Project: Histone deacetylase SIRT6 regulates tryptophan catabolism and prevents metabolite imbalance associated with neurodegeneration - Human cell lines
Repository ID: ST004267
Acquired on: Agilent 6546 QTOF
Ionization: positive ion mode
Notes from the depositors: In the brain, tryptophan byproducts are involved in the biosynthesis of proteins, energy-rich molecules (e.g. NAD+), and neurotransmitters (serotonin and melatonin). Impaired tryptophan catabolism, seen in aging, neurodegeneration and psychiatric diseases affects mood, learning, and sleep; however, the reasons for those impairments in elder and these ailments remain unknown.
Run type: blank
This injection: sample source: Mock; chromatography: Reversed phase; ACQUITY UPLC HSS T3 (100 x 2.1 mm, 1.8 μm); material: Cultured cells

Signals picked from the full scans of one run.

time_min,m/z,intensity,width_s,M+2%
17.70,712.487,1.7e4,23,-
17.70,858.521,1.5e4,13,-
17.70,697.476,1.1e4,16,-
17.70,242.258,1.1e4,9,-
17.70,332.094,1.0e4,9,-
17.72,834.521,4.3e4,11,-
17.72,780.479,4.0e4,13,-
17.72,690.505,3.9e4,18,-
17.72,829.481,3.6e4,16,20
17.72,140.076,3.3e4,10,-
17.72,214.227,3.2e4,9,-
17.72,746.567,2.8e4,19,23
17.72,810.523,1.8e4,10,-
17.72,760.510,1.8e4,13,-
17.72,862.553,1.7e4,11,-
17.72,838.554,1.7e4,11,-
17.72,855.496,1.6e4,16,-
17.72,754.462,1.5e4,11,-
17.72,759.572,1.5e4,23,-
17.72,768.549,1.4e4,19,-
17.72,151.123,1.3e4,11,-
17.72,706.464,1.2e4,11,-
17.72,796.522,9.7e3,8,-
17.72,851.638,9.2e3,6,-
17.74,909.544,7.5e4,16,20
17.74,904.589,5.3e4,11,20
17.74,716.521,5.0e4,16,-
17.74,836.540,2.9e4,11,-
17.74,742.536,2.7e4,16,25
17.74,184.994,2.7e4,9,-
17.74,123.091,2.6e4,45,-
17.74,824.526,2.3e4,16,-
17.74,703.536,2.1e4,16,-
17.74,186.196,1.9e4,8,-
17.74,786.524,1.8e4,11,-
17.74,803.464,1.7e4,16,-
17.74,859.528,1.6e4,13,-
17.74,758.494,1.6e4,11,-
17.74,828.513,1.4e4,9,-
17.74,547.471,1.3e4,13,-
